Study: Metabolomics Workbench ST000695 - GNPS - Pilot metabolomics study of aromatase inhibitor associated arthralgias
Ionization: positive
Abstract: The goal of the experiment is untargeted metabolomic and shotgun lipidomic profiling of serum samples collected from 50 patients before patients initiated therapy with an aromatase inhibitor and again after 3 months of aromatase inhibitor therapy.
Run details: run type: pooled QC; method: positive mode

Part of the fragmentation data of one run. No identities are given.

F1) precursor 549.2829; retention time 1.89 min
Product m/z = 59.063, 184.073, 185.078, 195.038, 437.183, 489.214, 490.241, 490.260, 493.214, 532.186
relative abundance = 0.55, 1.00, 0.16, 0.26, 0.17, 0.10, 0.42, 0.17, 0.16, 0.11

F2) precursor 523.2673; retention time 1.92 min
Product m/z = 86.098, 104.108, 105.111, 125.000, 184.073, 185.077, 340.292, 505.345, 521.680, 523.268
relative abundance = 0.05, 0.23, 0.05, 0.05, 1.00, 0.25, 0.05, 0.42, 0.04, 0.07

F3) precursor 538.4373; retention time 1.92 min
Product m/z = 147.020, 259.014, 465.179, 467.384, 480.344, 485.402, 503.411, 521.189, 521.242, 521.417
relative abundance = 0.14, 1.00, 0.82, 0.20, 0.80, 0.22, 0.62, 0.18, 0.36, 0.62

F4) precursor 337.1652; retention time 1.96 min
Product m/z = 89.062, 151.097, 152.101, 156.982, 170.996, 225.040, 319.197, 320.294, 335.148, 337.167
relative abundance = 0.09, 0.23, 0.08, 0.12, 0.19, 0.08, 0.08, 0.18, 0.09, 1.00

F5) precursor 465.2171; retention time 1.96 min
Product m/z = 119.086, 197.071, 220.125, 223.149, 235.148, 237.166, 281.108, 313.136, 331.145, 465.214
relative abundance = 0.12, 0.15, 0.34, 0.11, 1.00, 0.37, 0.10, 0.12, 0.67, 0.29

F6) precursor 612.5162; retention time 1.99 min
Product m/z = 279.232, 447.372, 539.188, 541.455, 557.452, 559.469, 577.480, 595.263, 595.485, 612.507
relative abundance = 0.05, 0.04, 0.05, 0.05, 0.04, 0.17, 1.00, 0.10, 0.15, 0.13

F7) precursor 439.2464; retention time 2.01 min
Product m/z = 135.081, 207.101, 263.122, 267.285, 319.193, 320.195, 337.205, 379.214, 422.358, 439.244
relative abundance = 0.04, 0.02, 0.03, 0.02, 1.00, 0.02, 0.13, 0.17, 0.02, 0.21

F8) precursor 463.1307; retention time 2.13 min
Product m/z = 149.042, 207.034, 223.061, 225.052, 267.004, 281.050, 297.088, 355.072, 371.091, 371.110
relative abundance = 0.07, 0.10, 0.51, 0.14, 0.11, 1.00, 0.22, 0.53, 0.15, 0.20

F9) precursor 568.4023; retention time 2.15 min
Product m/z = 59.063, 184.073, 374.302, 492.341, 495.078, 497.433, 510.355, 515.428, 533.446, 568.409
relative abundance = 0.03, 0.15, 0.05, 0.07, 0.04, 0.02, 1.00, 0.02, 0.05, 0.08

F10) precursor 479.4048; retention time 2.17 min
Product m/z = 59.066, 195.034, 298.190, 479.409
relative abundance = 0.14, 0.09, 0.03, 1.00

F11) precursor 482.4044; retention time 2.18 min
Product m/z = 89.061, 133.086, 177.112, 195.123, 221.138, 239.149, 283.050, 283.175, 465.378, 482.403
relative abundance = 0.16, 0.24, 0.13, 0.03, 0.02, 0.04, 0.02, 1.00, 0.32, 0.93

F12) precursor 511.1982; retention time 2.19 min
Product m/z = 86.098, 104.108, 105.112, 125.000, 184.072, 185.076, 328.293, 455.133, 493.344, 511.197
relative abundance = 0.02, 0.08, 0.02, 0.02, 0.37, 0.08, 0.02, 0.37, 0.15, 1.00

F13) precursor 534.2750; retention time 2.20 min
Product m/z = 147.020, 244.996, 279.113, 321.028, 335.175, 377.090, 433.152, 478.209, 489.215, 534.272
relative abundance = 0.01, 0.05, 0.01, 0.06, 0.02, 0.19, 1.00, 0.02, 0.06, 0.51

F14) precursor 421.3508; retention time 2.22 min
Product m/z = 89.062, 133.088, 151.097, 195.123, 239.150, 329.159, 361.218, 386.288, 404.241, 421.350
relative abundance = 0.16, 0.39, 0.13, 0.22, 1.00, 0.11, 0.16, 0.12, 0.17, 0.92

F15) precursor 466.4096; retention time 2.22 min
Product m/z = 239.149, 279.227, 389.340, 403.357, 413.343, 421.357, 431.351, 449.348, 449.366, 466.409
relative abundance = 0.16, 0.03, 0.07, 0.23, 0.21, 0.06, 0.21, 0.03, 0.13, 1.00

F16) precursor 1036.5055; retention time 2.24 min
Product m/z = 119.086, 263.127, 307.118, 397.200, 411.180, 489.216, 531.273, 547.267, 548.298, 1036.506
relative abundance = 0.04, 0.02, 0.02, 0.06, 0.03, 0.01, 1.00, 0.03, 0.36, 0.24

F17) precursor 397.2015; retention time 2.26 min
Product m/z = 119.085, 172.993, 197.128, 295.195, 296.198, 314.210, 315.165, 356.190, 356.214, 380.332
relative abundance = 0.51, 0.23, 0.13, 0.16, 0.40, 0.28, 1.00, 0.35, 0.23, 0.18

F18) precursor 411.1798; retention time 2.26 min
Product m/z = 133.062, 149.024, 150.028, 195.034, 217.019, 280.169, 310.169, 394.219, 394.238, 411.184
relative abundance = 0.14, 0.03, 0.03, 0.05, 1.00, 0.03, 0.05, 0.03, 0.05, 0.19

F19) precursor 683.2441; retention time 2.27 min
Product m/z = 116.967, 152.989, 195.036, 324.908, 427.013, 445.021, 487.270, 554.836, 623.328, 683.245
relative abundance = 0.08, 0.01, 0.90, 0.02, 0.19, 0.06, 0.02, 0.03, 0.04, 1.00

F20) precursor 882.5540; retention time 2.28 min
Product m/z = 133.087, 195.123, 377.326, 394.352, 531.272, 532.276, 533.277, 548.300, 549.299, 550.301
relative abundance = 0.02, 0.30, 0.61, 1.00, 0.03, 0.08, 0.08, 0.02, 0.04, 0.06

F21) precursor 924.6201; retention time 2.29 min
Product m/z = 195.123, 377.325, 394.351, 411.059, 531.273, 546.355, 548.306, 847.625, 907.644, 924.618
relative abundance = 0.27, 0.60, 1.00, 0.01, 0.06, 0.02, 0.02, 0.04, 0.02, 0.13

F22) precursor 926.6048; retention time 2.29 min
Product m/z = 195.122, 239.149, 377.329, 378.329, 394.354, 395.356, 396.355, 421.350, 438.380, 531.274
relative abundance = 0.24, 0.18, 0.23, 0.17, 0.36, 0.42, 0.27, 0.21, 1.00, 0.16

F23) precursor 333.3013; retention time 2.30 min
Product m/z = 89.056, 119.087, 149.067, 151.095, 204.145, 240.268, 298.202, 316.105, 316.222
relative abundance = 0.06, 0.13, 0.07, 1.00, 0.17, 0.27, 0.41, 0.42, 0.10

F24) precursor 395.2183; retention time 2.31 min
Product m/z = 89.060, 133.087, 134.089, 195.123, 196.127, 313.165, 331.175, 354.193, 378.327, 395.218
relative abundance = 0.15, 0.11, 0.07, 0.77, 0.39, 0.54, 0.10, 0.20, 1.00, 0.14

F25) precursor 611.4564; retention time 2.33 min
Product m/z = 279.233, 280.234, 295.192, 313.204, 355.217, 551.433, 558.458, 569.443, 576.470, 594.477
relative abundance = 0.12, 0.10, 1.00, 0.32, 0.11, 0.94, 0.18, 0.10, 0.39, 0.27

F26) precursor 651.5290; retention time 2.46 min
Product m/z = 59.063, 184.074, 185.076, 195.034, 371.173, 457.315, 524.390, 554.328, 562.318, 651.527
relative abundance = 0.14, 0.77, 0.19, 0.15, 0.11, 0.08, 0.06, 0.07, 0.12, 1.00

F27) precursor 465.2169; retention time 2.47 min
Product m/z = 220.125, 223.147, 225.068, 235.148, 237.163, 251.142, 281.110, 331.146, 447.308, 465.221
relative abundance = 0.45, 0.18, 0.12, 1.00, 0.25, 0.07, 0.08, 0.94, 0.08, 0.15

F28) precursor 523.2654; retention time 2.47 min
Product m/z = 59.063, 184.073, 235.149, 327.202, 331.149, 403.208, 463.218, 487.413, 505.411, 506.358
relative abundance = 1.00, 0.80, 0.28, 0.19, 0.23, 0.34, 0.37, 0.14, 0.39, 0.14

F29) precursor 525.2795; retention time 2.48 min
Product m/z = 86.098, 104.108, 105.111, 125.000, 184.074, 185.076, 342.309, 448.290, 507.363, 523.693
relative abundance = 0.05, 0.27, 0.07, 0.07, 1.00, 0.32, 0.07, 0.03, 0.63, 0.05

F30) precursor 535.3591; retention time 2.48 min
Product m/z = 104.108, 184.071, 195.032, 341.178, 341.306, 487.276, 506.358, 524.370, 526.348, 535.356
relative abundance = 0.14, 0.15, 0.07, 0.14, 0.09, 0.29, 0.18, 0.88, 0.10, 1.00
